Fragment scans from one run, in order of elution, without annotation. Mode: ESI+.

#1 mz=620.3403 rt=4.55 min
373.1774 999
466.2344 984
206.1194 650
454.2708 485
250.1105 472
464.2193 470
277.1919 465
465.2277 452
467.2390 408
472.2823 406
589.3003 352
520.2695 313
484.2485 299
374.1811 282

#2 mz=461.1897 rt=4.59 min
461.1841 999
130.0535 328
148.0634 257
304.1914 256
84.0489 217
120.0835 191
286.1790 157
393.1600 151
373.1490 129
137.0623 124
384.1555 112
372.1506 111
102.0603 108
323.0958 104

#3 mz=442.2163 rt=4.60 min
137.0626 999
323.0936 412
177.0580 395
250.1448 390
375.2391 266
439.1907 237
267.1736 183
145.0314 172
422.1612 161
206.1204 160
201.0568 140
256.0618 133
140.1108 111
298.1139 107

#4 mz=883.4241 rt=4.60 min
617.2497 999
323.0930 745
439.1875 574
618.2522 439
589.2530 218
315.1362 196
440.1911 156
422.1605 146
324.0967 145
493.1973 109
883.4131 107
250.1452 97
615.2364 93
590.2561 78

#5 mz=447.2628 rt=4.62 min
375.2375 999
447.2589 887
376.2397 222
124.0791 81
110.0750 72
140.1099 66
137.0629 40
253.1967 38
134.0310 30
145.1056 29
377.2432 29
133.1038 28
136.0673 28
95.0903 27

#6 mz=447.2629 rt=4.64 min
375.2368 999
447.2574 883
376.2413 191
124.0794 40
377.2438 34
140.1103 33
156.0802 29
136.0637 26
445.2638 26
253.1955 26
317.1956 23
351.1815 22
137.0632 22
242.0306 21

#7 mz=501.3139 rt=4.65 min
245.1672 999
273.1620 608
217.1722 537
98.1005 231
246.1699 207
116.0743 162
134.0994 156
229.1575 129
132.0835 126
274.1653 93
218.1763 82
86.1010 56
345.1426 36
99.1036 31

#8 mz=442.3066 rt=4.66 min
375.2369 999
131.0734 357
137.0629 301
260.0408 211
250.1463 169
228.0488 149
301.0705 145
103.0787 130
177.0579 129
242.0289 125
323.0895 122
145.0313 121
206.1210 113
149.0646 109

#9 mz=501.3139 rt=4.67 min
245.1669 999
217.1725 618
273.1628 582
98.1006 321
246.1707 222
116.0747 205
134.0997 204
132.0844 133
274.1645 115
86.1008 105
218.1757 100
229.1565 88
120.0850 41
498.3157 32

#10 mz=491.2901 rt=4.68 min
419.2623 999
420.2663 282
351.1842 113
369.1949 95
209.1344 58
149.0998 55
233.1684 52
421.2687 48
489.3203 46
454.2802 42
120.0849 41
333.2244 36
489.2509 35
247.0913 32

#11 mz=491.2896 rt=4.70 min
491.2834 999
419.2631 763
420.2669 170
351.1870 47
369.1962 35
489.3207 27
421.2707 25
149.1004 25
333.1759 20
489.2725 16
433.2789 15
116.0745 15
233.1676 15
330.2100 14

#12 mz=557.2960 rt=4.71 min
557.2885 999
554.2468 879
148.0071 640
192.1041 630
555.2501 473
305.1884 278
373.2006 264
432.2766 234
498.2125 218
144.1049 141
333.1828 122
288.1984 112
536.2384 99
396.1842 96

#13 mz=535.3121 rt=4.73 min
535.3071 999
410.2921 501
249.1872 213
126.0250 199
411.2955 157
463.2871 132
462.2684 99
144.1056 93
409.3082 78
533.3422 75
148.0074 70
484.2495 65
147.1195 53
121.1051 52

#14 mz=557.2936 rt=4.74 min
192.1045 999
554.2472 699
557.2890 440
555.2508 399
305.1877 377
148.0071 348
333.1838 150
498.2162 121
116.0743 117
373.2022 100
536.2375 96
229.1568 80
432.2768 75
137.0637 71

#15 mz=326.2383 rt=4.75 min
86.1013 999
133.1050 659
180.1058 526
93.0737 476
135.1185 446
132.1049 428
149.1364 375
159.1201 354
107.0888 309
91.0593 290
151.1132 265
177.1326 262
256.0522 231
131.0890 222

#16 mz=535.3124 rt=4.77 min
535.3093 999
463.2891 421
410.2912 110
464.2928 97
533.3475 49
126.0251 41
249.1879 40
533.3071 32
411.2954 30
255.1143 28
142.9422 24
148.0079 22
462.2673 21
465.2935 18

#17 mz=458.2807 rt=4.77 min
132.1056 999
308.2256 493
86.1013 357
326.2362 347
149.1356 344
135.1203 286
177.1299 251
389.2184 240
262.2216 205
133.1048 189
351.1876 180
159.1197 134
309.2248 109
93.0746 108

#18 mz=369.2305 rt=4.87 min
369.2262 999
355.2650 927
159.1194 239
147.1197 229
157.1039 210
213.1664 208
145.1046 200
199.1505 195
119.0901 193
107.0896 191
133.1046 190
105.0731 156
131.0883 148
173.1334 123

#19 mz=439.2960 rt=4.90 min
131.0733 999
103.0786 291
277.1810 251
123.0474 234
137.0634 151
85.0330 129
231.1175 89
117.0943 69
177.0557 60
163.0796 58
437.2580 55
132.0771 52
351.0871 48
249.1860 47

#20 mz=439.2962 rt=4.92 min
131.0732 999
137.0628 887
351.0890 252
308.0686 241
103.0782 222
277.1797 132
123.0474 130
132.0795 91
250.1447 84
85.0684 77
267.1711 71
85.0327 69
177.0566 64
325.1093 63

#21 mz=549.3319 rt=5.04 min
549.3247 999
477.3040 343
547.3595 207
478.3071 92
455.3130 39
381.3174 38
546.3469 33
430.3062 28
133.1044 28
399.3267 22
529.3582 19
463.2101 18
184.0759 18
177.0572 16

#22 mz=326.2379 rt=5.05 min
324.2332 999
86.1008 605
133.1047 513
132.1052 352
135.1201 279
149.1362 207
93.0737 195
177.1306 188
151.1149 163
107.0892 145
159.1198 143
91.0584 138
131.0892 131
105.0732 125

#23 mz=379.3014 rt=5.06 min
379.2987 999
362.2725 335
344.2579 274
361.2877 214
95.0891 194
245.1914 178
147.0833 177
81.0738 166
273.1882 163
151.0789 125
194.1192 124
377.2321 124
133.1040 121
175.1139 109

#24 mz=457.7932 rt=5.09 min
389.2524 999
149.0990 265
363.2138 148
455.2602 141
387.2383 104
447.2427 103
131.0746 85
355.2641 79
189.1319 70
456.2628 69
390.2553 66
143.0895 54
199.1520 53
145.1026 53

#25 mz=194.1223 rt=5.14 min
152.1101 999
92.0538 361
134.0998 262
153.1137 82
117.0727 77
119.0760 73
118.0695 68
115.0572 55
132.0838 54
106.0680 53
107.0893 49
79.0593 38
91.0580 37
180.1044 37

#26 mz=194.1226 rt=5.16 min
152.1104 999
92.0537 476
134.0998 276
119.0764 100
117.0731 77
153.1133 72
106.0688 71
118.0691 64
91.0585 59
132.0843 54
115.0578 53
107.0896 46
79.0588 40
180.1046 38

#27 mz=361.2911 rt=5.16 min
324.2914 999
147.0834 681
344.2596 657
341.3177 444
151.0774 437
245.1942 409
175.0788 404
161.0995 352
175.1142 332
273.1870 316
72.0863 287
325.2958 272
163.0792 272
361.2891 251

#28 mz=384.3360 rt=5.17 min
348.2913 999
365.3187 461
349.2948 265
366.3203 166
72.0859 141
95.0890 79
330.2821 73
133.1055 61
81.0748 60
135.1199 59
121.1043 57
93.0738 54
149.1364 46
109.1051 36

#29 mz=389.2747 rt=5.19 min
355.2651 999
159.1198 585
353.2500 545
147.1204 429
145.1038 416
161.1360 405
133.1042 348
335.2401 305
157.1050 276
337.2535 263
135.1202 257
199.1513 252
356.2679 238
131.0889 237

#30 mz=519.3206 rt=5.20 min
519.3145 999
447.2936 577
448.2976 139
328.2034 43
215.1206 37
517.3484 35
197.1291 29
449.2977 20
310.1833 18
227.1566 18
200.1476 15
171.0932 13
188.0740 13
169.1352 13

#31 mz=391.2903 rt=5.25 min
355.2642 999
159.1201 606
356.2679 276
133.1040 270
337.2539 244
147.1198 229
161.1353 217
145.1041 209
373.2748 174
173.1351 171
199.1504 171
105.0737 163
135.1197 159
131.0888 131

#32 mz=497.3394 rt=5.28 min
131.0730 999
149.0994 639
103.0790 360
189.1302 222
147.1194 190
135.1204 135
465.2536 115
495.2779 115
447.2438 109
337.2520 103
355.2667 101
175.1127 92
464.2783 92
213.1641 89

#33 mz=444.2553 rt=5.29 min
138.0946 999
251.1781 471
122.0626 203
140.1101 191
444.2521 184
207.1521 161
139.0983 100
279.1717 97
124.0781 89
235.1437 74
252.1812 73
355.2603 73
429.2366 70
253.1916 70

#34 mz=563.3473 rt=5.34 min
563.3401 999
491.3212 162
561.3412 77
505.3371 70
561.3027 47
492.3264 41
407.1098 34
519.2533 28
560.3448 21
429.2205 19
440.3359 17
520.2688 16
481.3015 15
493.3228 13

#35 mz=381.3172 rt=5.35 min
346.2752 999
363.3024 919
151.0788 587
163.0782 488
275.2028 386
292.2293 315
135.0842 218
347.2791 216
247.2065 178
257.1924 176
175.1147 170
165.0925 158
364.3057 157
147.0832 146

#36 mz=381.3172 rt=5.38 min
363.3023 999
346.2759 899
151.0786 590
163.0789 506
275.2027 442
292.2289 310
257.1932 198
364.3051 188
347.2786 181
135.0839 156
175.1151 152
165.0943 144
247.2075 126
149.0987 123

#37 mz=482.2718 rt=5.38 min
335.1909 999
176.1102 924
289.1931 782
353.2016 592
158.0993 340
188.1466 315
317.1822 309
245.1676 212
169.1363 190
290.1971 186
86.1014 158
160.0789 158
336.1946 154
177.1141 134

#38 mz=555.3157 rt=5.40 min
555.3099 999
333.2079 215
130.0532 175
85.0326 157
144.1054 104
189.1650 86
122.0303 85
277.0941 83
553.3029 80
133.1057 72
119.0896 72
105.0741 66
164.0393 54
334.2133 52

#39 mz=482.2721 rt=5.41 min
335.1912 999
353.2020 657
176.1102 460
289.1934 310
317.1824 310
336.1949 179
188.1469 175
158.1003 155
241.1580 141
354.2043 117
169.1358 102
290.1974 97
245.1662 86
86.1003 74

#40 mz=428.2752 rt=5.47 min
355.2651 999
356.2691 246
373.2757 158
213.1662 96
159.1203 80
411.2229 71
245.1559 71
147.1199 71
247.1721 67
161.1352 59
337.2552 52
199.1501 49
133.1039 49
261.1877 49

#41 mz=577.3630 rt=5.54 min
577.3568 999
505.3353 359
506.3383 100
289.1931 22
507.3402 17
317.1877 8
447.2953 6
176.1084 5

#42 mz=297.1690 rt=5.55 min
123.0471 999
203.1145 377
174.0953 240
154.0793 219
232.1344 133
153.0725 93
163.0779 93
134.0632 83
191.0621 82
249.1013 80
124.0513 73
209.0697 70
160.0600 67
137.0635 67

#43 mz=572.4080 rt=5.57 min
131.0735 999
505.3354 797
103.0793 153
132.0775 89
189.1148 84
117.0941 76
175.1363 36
247.1555 34
471.2760 20
251.1861 18
506.3404 16
233.1763 15
190.1179 15
447.2929 13

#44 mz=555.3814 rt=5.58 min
131.0741 999
103.0794 241
455.3136 173
277.0904 113
85.0333 96
117.0943 88
189.1161 68
132.0764 67
553.3024 64
335.2207 61
130.0885 49
333.2061 43
175.1401 41
130.0519 37

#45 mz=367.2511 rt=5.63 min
367.2471 999
334.3138 113
365.2359 75
365.2713 74
330.2768 44
349.3201 44
121.1044 40
72.0867 38
93.0754 36
145.1042 35
332.2971 33
348.2907 29
351.3380 28
119.0914 28

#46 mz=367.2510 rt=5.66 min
367.2491 999
348.2914 139
365.3211 123
365.2636 110
365.2327 99
334.3158 88
133.1055 61
85.0326 55
365.2013 52
349.2986 52
119.0880 51
332.2969 50
149.1037 49
95.0900 47

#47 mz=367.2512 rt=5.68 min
367.2467 999
348.2905 415
365.3185 344
365.2321 176
365.2693 125
85.0329 95
133.1045 84
119.0893 81
72.0855 77
95.0905 68
147.1218 67
131.0895 66
145.1038 60
330.2864 59

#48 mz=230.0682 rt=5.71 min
230.0661 999
202.0346 913
169.0552 433
158.0636 400
130.0327 233
174.0396 184
203.0368 128
170.0609 126
215.0432 87
156.0835 85
202.0710 84
197.0858 82
196.0758 75
115.0579 74

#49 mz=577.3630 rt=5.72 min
577.3561 999
505.3341 340
575.3409 225
506.3392 86
503.3188 73
494.3492 58
495.3571 29
333.2441 21
504.3203 17
507.3427 13
496.3545 12
483.2746 10
555.2611 10
123.0477 9

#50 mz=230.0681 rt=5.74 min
230.0656 999
202.0335 721
169.0541 378
158.0617 313
174.0409 233
197.0880 182
130.0309 121
184.0793 91
202.0715 84
170.0587 75
186.0378 70
159.0627 64
204.0334 60
156.0823 52

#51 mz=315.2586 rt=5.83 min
95.0893 999
109.1049 815
81.0744 804
121.1043 488
135.1196 440
107.0894 365
93.0741 340
123.1198 337
161.1351 285
149.1354 266
147.1203 259
261.2229 251
133.1045 247
279.2343 242

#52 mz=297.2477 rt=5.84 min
95.0895 999
81.0741 663
109.1042 477
107.0888 474
93.0742 460
135.1206 360
91.0585 359
147.1205 317
121.1043 271
145.1036 234
105.0730 225
133.1059 224
97.0684 220
261.2228 206

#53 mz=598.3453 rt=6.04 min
146.0631 999
355.2641 951
208.0631 803
190.0524 680
162.0582 651
356.2680 257
209.0656 112
191.0550 95
147.0663 86
163.0597 75
245.1558 64
337.2539 59
462.2699 53
357.2717 39

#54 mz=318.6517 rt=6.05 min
222.0101 999
282.0316 902
264.0213 564
238.0417 522
204.0014 518
202.0201 258
240.0200 244
246.0103 244
300.0412 220
220.0304 214
213.1669 194
159.1205 184
256.0519 176
145.1053 165

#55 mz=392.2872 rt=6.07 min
85.0327 999
309.2608 389
392.2813 339
145.1048 295
333.2103 214
355.2661 201
147.1197 193
119.0876 178
133.1056 175
149.1363 165
183.0678 145
107.0892 142
144.1056 142
95.0903 139

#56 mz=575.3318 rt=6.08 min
271.1823 999
299.1772 548
319.1853 314
272.1870 183
412.2604 145
172.1187 133
347.1811 131
229.1572 120
300.1794 118
206.1033 109
124.1152 82
158.0982 62
116.0758 59
320.1875 49

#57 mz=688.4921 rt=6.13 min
131.0736 999
621.4182 319
103.0794 172
189.1154 137
117.0931 89
247.1549 83
132.0764 78
175.1359 72
622.4126 27
671.4636 25
305.2007 25
233.1762 21
363.2381 20
176.1370 19

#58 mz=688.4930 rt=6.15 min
131.0736 999
621.4179 363
103.0788 164
189.1149 141
117.0947 87
175.1349 84
132.0770 69
247.1565 52
688.4853 44
622.4222 33
305.1972 32
233.1760 30
367.2481 21
190.1196 17

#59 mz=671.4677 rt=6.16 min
131.0735 999
103.0792 151
117.0953 115
132.0762 95
189.1148 64
175.1344 54
335.2200 40
362.2697 35
233.1778 32
668.4684 29
357.2854 28
360.2523 28
173.1336 26
361.2372 23

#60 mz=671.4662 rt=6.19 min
131.0733 999
357.2831 275
103.0787 272
669.4919 246
132.0765 118
277.2186 103
175.1374 79
669.3923 78
189.1130 73
668.4693 73
117.0956 68
547.2269 62
360.2521 51
147.1210 48

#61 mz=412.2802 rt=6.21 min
357.2808 999
358.2837 237
161.1359 142
215.1813 139
247.1712 138
135.1204 131
147.1195 113
149.1349 101
107.0901 101
95.0898 92
395.2292 90
275.2013 89
121.1049 84
221.1555 79

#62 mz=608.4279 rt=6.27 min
357.2801 999
449.2585 401
358.2839 268
431.2489 213
467.2671 152
165.0938 112
450.2606 92
447.2453 84
215.1826 49
605.3599 45
413.2392 43
339.2666 42
412.2723 42
161.1358 40

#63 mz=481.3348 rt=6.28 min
306.2805 999
481.3286 473
307.2847 356
397.2726 46
308.2885 41
149.0982 25
437.2669 18
398.2777 16
95.0899 12
341.2094 12
189.1279 12
184.0746 11

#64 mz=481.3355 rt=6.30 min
306.2805 999
481.3284 846
307.2837 371
397.2708 69
184.0754 53
308.2866 46
149.0988 36
437.2654 29
398.2770 16
191.1072 16
189.1307 14
450.2568 14
479.2827 13
341.2117 13

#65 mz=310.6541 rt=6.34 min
266.0359 999
123.0472 698
248.0246 698
238.0399 331
230.0150 323
240.0555 316
220.0284 297
202.0199 282
186.0265 233
222.0467 232
293.2112 184
204.0353 163
147.1202 146
105.0742 134

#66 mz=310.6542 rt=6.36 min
266.0367 999
248.0258 616
238.0407 611
123.0473 343
240.0562 302
230.0134 279
220.0301 245
222.0460 243
204.0333 209
202.0185 205
284.0444 191
133.1040 164
159.1192 161
186.0259 149

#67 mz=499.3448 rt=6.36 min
499.3383 999
497.3221 356
333.2418 39
497.8013 33
461.2901 28
479.3148 24
461.7920 23
195.0062 22
407.2811 12
481.3257 11
121.1038 10
355.2239 10
149.0989 9
187.0391 9

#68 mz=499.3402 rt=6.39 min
499.3346 999
497.3172 492
497.8045 121
461.2924 77
407.2759 56
195.0055 42
333.2399 41
461.7904 35
115.0409 31
479.3127 24
497.2338 20
334.2389 17
462.2897 14
496.3197 13

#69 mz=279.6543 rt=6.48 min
184.0766 999
104.1108 440
136.9341 335
125.0036 298
131.0040 250
112.9939 232
180.9593 199
216.9809 174
154.9449 169
198.9712 159
162.9510 150
172.9543 140
118.9241 129
149.0223 121

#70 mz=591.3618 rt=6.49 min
335.2134 999
222.1299 568
363.2073 431
336.2166 236
188.1458 222
589.8256 139
364.2118 112
476.2911 90
223.1331 85
229.1589 66
116.0734 52
337.2150 39
477.2932 37
130.0692 35

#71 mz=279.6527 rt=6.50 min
184.0758 999
104.1108 362
125.0031 294
112.9940 265
136.9341 247
154.9448 227
198.9703 205
172.9555 195
216.9791 180
180.9594 179
131.0050 167
86.1010 150
210.9699 136
149.0176 130

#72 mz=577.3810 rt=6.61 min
383.3329 999
141.0218 558
257.1920 326
384.3361 323
401.3434 297
271.2075 182
97.0690 156
109.0688 145
365.3220 126
402.3463 85
159.0327 83
203.1458 76
149.0994 72
253.1975 65

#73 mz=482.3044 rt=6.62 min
308.2975 999
482.2986 791
446.2865 259
309.3003 215
446.7878 147
131.0736 146
149.0983 92
201.1009 62
479.2811 53
397.2744 51
189.1265 49
310.3025 43
447.2915 43
315.2312 39

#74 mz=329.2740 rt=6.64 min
95.0897 999
109.1053 840
81.0745 664
121.1048 616
135.1197 489
93.0739 483
279.2328 452
107.0886 440
261.2244 373
123.1203 342
133.1050 314
161.1370 294
147.1194 265
145.1046 260

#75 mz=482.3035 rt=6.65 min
308.2968 999
309.3011 210
482.3004 187
446.2871 39
149.0997 31
310.3043 25
131.0730 23
446.7845 22
109.1052 13
95.0915 12
397.2696 12
308.2075 11
480.2800 11
479.2757 11

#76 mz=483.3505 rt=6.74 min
483.3452 999
481.3297 160
308.2959 113
309.3000 40
149.1006 18
313.2759 10
333.2377 9
446.2816 8
151.0768 7
110.0699 6
95.0886 6
293.2141 6
147.1213 6
175.1496 6

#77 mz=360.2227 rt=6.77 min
175.1510 999
119.0891 316
133.1049 190
105.0736 178
174.0426 150
156.0324 137
107.0891 119
81.0747 119
147.1203 119
156.0685 115
176.1539 88
95.0894 87
130.0530 64
186.0800 64

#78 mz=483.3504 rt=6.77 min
483.3456 999
481.3290 151
386.1634 103
308.2963 58
404.1768 58
422.1855 34
387.1703 32
405.1800 18
368.1573 17
309.2985 13
149.0978 12
339.2923 12
434.1790 9
480.3177 9

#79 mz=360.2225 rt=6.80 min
175.1511 999
119.0891 426
105.0736 198
133.1044 192
174.0423 185
156.0685 138
156.0329 133
147.1197 132
107.0895 125
81.0747 125
95.0896 119
176.1550 116
186.0787 87
130.0534 78

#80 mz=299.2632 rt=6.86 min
95.0895 999
109.1048 770
81.0746 584
121.1048 533
83.0901 472
147.1198 469
133.1043 457
107.0894 450
93.0736 428
97.1050 413
119.0889 378
135.1204 359
149.1356 321
105.0731 305

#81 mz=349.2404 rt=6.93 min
349.2355 999
98.9789 456
116.9890 276
208.9996 219
190.9878 192
151.0788 130
159.1210 128
335.1876 124
172.9781 118
135.1200 108
95.0887 103
93.0752 94
193.1220 89
135.0002 84

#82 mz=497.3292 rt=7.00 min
497.3243 999
495.3091 147
184.0760 104
258.1197 27
104.1116 20
494.3028 19
164.1102 18
494.3604 17
106.0680 16
167.1102 16
124.0427 16

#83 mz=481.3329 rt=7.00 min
481.3294 999
317.2479 206
184.0764 123
187.0384 85
104.1102 68
318.2501 63
181.0296 43
165.0943 37
125.0020 29
479.2752 29
240.1027 24
86.0998 16
224.0893 16
107.0895 14

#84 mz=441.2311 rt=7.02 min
441.2258 999
149.0997 236
189.1297 122
135.1218 83
133.1044 75
147.1185 71
151.0768 61
175.1167 61
191.1130 51
107.0887 50
119.0874 50
439.2909 43
337.2112 40
404.1677 40

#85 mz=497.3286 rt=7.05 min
497.3248 999
495.3062 118
131.0708 101
133.1040 42
184.0760 42
479.3010 29
99.0855 28

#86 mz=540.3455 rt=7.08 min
540.3389 999
504.3294 306
504.8294 182
131.0735 177
505.3349 75
103.0788 38
259.1404 38
230.1217 33
201.0981 28
537.3384 25
371.2451 22
385.2137 22
538.3505 20
133.0842 16

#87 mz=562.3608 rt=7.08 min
526.3434 999
526.8431 555
131.0739 502
527.3464 207
559.3489 116
103.0796 92
117.0959 80
259.1431 77
230.1199 75
201.0981 60
133.0913 57
181.0848 56
174.0935 50
189.1113 46

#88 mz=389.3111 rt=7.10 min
371.2950 999
161.1353 532
121.1050 518
133.1047 511
135.1203 483
149.1357 459
147.1199 415
95.0902 392
175.1513 354
372.2990 317
215.1823 315
339.2678 270
109.1049 266
229.1972 266

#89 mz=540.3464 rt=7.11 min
540.3391 999
504.3294 234
131.0740 145
504.8291 110
505.3319 51
103.0795 32
132.1064 28
175.1361 25
230.1229 24
537.3434 24
538.3512 22
117.0951 18
115.0794 18
233.1797 18

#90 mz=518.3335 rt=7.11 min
518.3270 999
482.3161 252
482.8212 163
131.0737 128
483.3179 64
117.0947 61
515.3266 59
515.3689 54
103.0799 38
516.3701 31
516.3191 29
515.2789 28
201.0977 28
175.1369 26

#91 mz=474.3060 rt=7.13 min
438.2910 999
438.7924 408
131.0757 116
439.3018 112
152.0363 105
135.1185 81
151.0798 76
149.1010 75
203.1136 72
189.1293 60
103.0784 59
205.1278 57
181.0850 55
288.1638 54

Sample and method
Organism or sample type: Mus musculus
Acquired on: impact
Time: day 10 post-infection
Health: healthy
Latitude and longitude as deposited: 32.84 N, 117.26 W
Infection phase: post
Method: LC-MS C18 positive ESI, maXis Impact
Material: feces
Extract: 50% methanol
Treatment: uninfected control
Keywords: Chagas, fecal, Trypanosoma cruzi
MassIVE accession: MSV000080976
